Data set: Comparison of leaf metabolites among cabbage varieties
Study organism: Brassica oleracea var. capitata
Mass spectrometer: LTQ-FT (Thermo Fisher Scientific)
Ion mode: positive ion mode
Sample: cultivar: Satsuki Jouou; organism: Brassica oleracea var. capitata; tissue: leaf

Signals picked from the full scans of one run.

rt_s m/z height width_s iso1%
2136 327.271 7.2e3 21 -
2138 249.206 2.0e4 9 -
2140 142.097 8.1e3 19 -
2140 725.494 7.4e3 19 -
2142 309.997 1.3e4 9 -
2143 540.604 1.4e4 32 -
2145 469.353 6.0e4 72 -
2145 381.035 3.2e4 9 -
2145 143.118 8.2e3 13 -
2145 833.473 7.4e3 46 -
2147 249.206 1.8e4 19 -
2147 1121.731 1.6e4 32 -
2147 1118.794 8.2e3 30 -
2151 309.997 2.0e4 9 -
2151 710.484 1.4e4 66 -
2151 728.366 8.5e3 35 -
2151 551.333 7.5e3 19 -
2153 308.000 2.0e4 52 -
2153 850.544 1.6e4 82 -
2153 1119.650 1.4e4 54 -
2153 559.341 8.5e3 33 -
2153 324.207 7.7e3 17 -
2155 249.206 2.3e4 9 -
2155 1118.764 1.1e4 43 -
2155 726.377 8.8e3 45 -
2156 381.035 4.1e4 11 -
2156 640.286 9.1e3 52 -
2156 389.112 7.3e3 32 -
2158 659.364 3.0e4 9 -
2158 515.321 1.6e4 9 -
2158 463.130 1.1e4 17 -
2158 376.021 1.0e4 32 -
2160 677.344 1.7e4 9 29
2160 224.185 1.6e4 17 -
2160 694.369 1.2e4 11 -
2160 694.388 8.9e3 11 -
2160 810.955 8.8e3 39 -
2160 1139.618 7.8e3 11 -
2162 309.997 1.7e4 24 -
2162 608.267 1.1e4 20 -
2162 552.354 8.0e3 30 -
2164 381.035 3.5e4 13 -
2164 694.416 7.3e3 13 -
2166 1120.727 5.1e4 812 -
2166 249.206 2.3e4 20 -
2166 540.604 1.3e4 19 -
2166 198.185 1.3e4 38 -
2166 780.553 1.0e4 11 -
2166 267.236 9.7e3 26 -
2167 237.187 8.6e3 15 -
2167 709.446 8.3e3 32 -
2169 811.904 1.2e4 37 -
2169 1102.621 1.1e4 26 -
2171 843.455 1.1e4 15 -
2171 707.432 8.2e3 37 -
2173 857.518 8.6e3 22 -
2173 833.500 6.7e3 24 -
2175 380.037 2.0e4 7 -
2175 1118.646 2.0e4 626 -
2175 834.522 1.9e4 49 32
2175 379.043 1.3e4 9 -
2175 235.185 7.7e3 22 -
2177 315.092 2.2e4 9 -
2177 1132.738 1.9e4 121 -
2177 726.507 1.8e4 95 -
2177 610.305 9.6e3 232 -
2179 554.176 7.4e3 20 -
2181 309.997 1.4e4 7 -
2181 1124.601 1.3e4 97 -
2182 551.351 3.7e4 19 -
2182 611.263 9.2e3 16 -
2182 608.267 8.4e3 18 -
2186 708.468 1.9e4 100 -
2186 540.622 8.9e3 53 -
2186 271.188 8.7e3 17 -
2186 389.112 8.2e3 9 -
2188 762.211 5.5e4 12 -
2188 790.379 4.7e4 8 -
2188 764.207 3.7e4 10 51
2188 382.029 3.0e4 55 -
2188 418.222 2.9e4 12 -
2188 376.046 2.2e4 13 27
2188 1101.617 1.5e4 84 -
2188 280.248 1.1e4 12 -
2188 1124.723 9.5e3 20 -
2188 835.535 8.8e3 18 -
2188 469.339 7.5e3 65 -
2190 995.453 4.2e4 12 66
2190 621.353 3.4e4 10 -
2190 470.357 3.4e4 60 -
2190 308.000 2.1e4 11 -
2190 387.170 2.0e4 14 -
2190 404.196 2.0e4 11 -
2190 404.213 1.4e4 8 -
2190 1119.767 9.5e3 14 -
2190 762.194 7.0e3 7 -
2191 249.206 5.7e4 25 -
2191 266.231 3.3e4 17 -
2191 266.228 2.2e4 17 -
2191 724.491 2.2e4 50 -
2191 695.464 1.6e4 16 -
2194 639.258 5.8e4 11 42
2194 253.076 2.3e4 15 -
2194 495.113 2.2e4 8 -
2194 315.093 2.0e4 17 -
2196 504.316 4.5e4 7 -
2196 294.111 3.5e4 10 -
2196 253.093 2.9e4 15 -
2197 476.277 5.8e4 11 -
2197 726.325 3.2e4 15 -
2197 1126.686 1.9e4 6 -
2197 1123.717 1.6e4 29 -
2199 811.401 3.3e4 13 -
2199 1124.609 3.3e4 8 -
2199 223.559 2.7e4 18 -
2199 610.273 2.1e4 78 -
2201 611.287 5.9e4 346 -
2201 376.042 5.6e4 30 -
2202 505.178 5.0e4 10 -
2202 1495.772 4.4e4 21 -
2202 540.594 1.5e4 24 -
2206 541.281 3.8e4 102 -
2206 1123.750 1.8e4 8 -
2206 612.288 1.7e4 21 -
2209 315.093 1.9e4 60 -
2210 1123.717 1.8e4 9 -
2210 609.412 1.5e4 11 -
2210 235.186 8.6e3 9 -
2210 266.227 7.7e3 40 -
2212 308.000 2.1e4 18 -
2212 810.938 1.4e4 166 -
2215 811.901 1.2e4 8 -
2215 1124.723 1.0e4 30 -
2215 224.185 1.0e4 15 -
2217 382.029 2.6e4 6 -
2217 671.462 1.0e4 10 -
2217 469.339 9.2e3 48 -
2218 249.206 2.2e4 11 -
2218 1119.658 1.5e4 14 -
2218 324.207 7.3e3 8 -
2220 470.357 3.2e4 165 -
2220 551.351 2.9e4 10 -
2220 811.376 2.0e4 33 -
2222 608.267 1.3e4 17 -
2223 382.029 2.3e4 7 -
2225 381.035 3.8e4 26 -
2225 612.207 1.5e4 110 -
2225 610.211 1.1e4 109 -
2225 657.265 8.4e3 12 -
2227 641.270 1.6e4 10 -
2228 476.275 3.4e4 8 -
2228 694.452 1.2e4 8 -
2228 540.938 7.5e3 8 -
2230 382.029 2.7e4 14 -
2230 480.156 7.0e3 14 -
2232 607.265 2.6e4 30 -
2232 1119.651 1.6e4 246 -
2232 851.547 1.2e4 12 -
2232 224.185 9.2e3 10 -
2232 727.329 8.9e3 15 -
2233 726.377 1.2e4 17 -
2233 1119.766 1.0e4 22 -
2233 811.878 8.5e3 45 -
2233 1103.623 7.6e3 19 -
2235 541.281 3.2e4 34 -
2237 381.035 3.5e4 19 -
2237 254.090 1.7e4 14 -
2237 640.286 8.4e3 21 -
2239 810.399 5.5e4 327 98
2239 609.291 5.1e4 56 -
2239 541.615 1.6e4 22 -
2239 780.554 1.4e4 33 -
2239 463.130 1.0e4 13 -
2239 1101.764 7.5e3 22 94
2240 224.185 1.0e4 7 -
2242 551.351 2.8e4 20 -
2242 697.480 1.1e4 25 -
2244 812.420 1.1e4 14 -
2244 1101.735 9.9e3 14 -
2244 236.177 8.2e3 44 -
2244 381.028 7.5e3 22 -
2246 595.287 1.7e4 11 -
2246 266.235 7.6e3 16 -
2246 1118.791 6.9e3 30 -
2247 726.345 1.6e4 11 35
2247 612.314 1.2e4 14 -
2247 857.518 1.2e4 53 -
2247 223.554 8.3e3 24 -
2249 609.412 1.3e4 111 -
2249 253.088 9.4e3 9 -
2249 377.047 8.9e3 33 -
2251 518.314 2.6e4 14 -
2251 309.997 1.7e4 27 -
2251 833.472 8.7e3 98 -
2253 223.560 1.1e4 9 -
2253 223.564 7.3e3 18 -
2253 376.052 7.2e3 14 -
2255 625.275 2.3e4 211 -
2255 308.000 2.2e4 24 -
2255 380.037 2.0e4 22 -
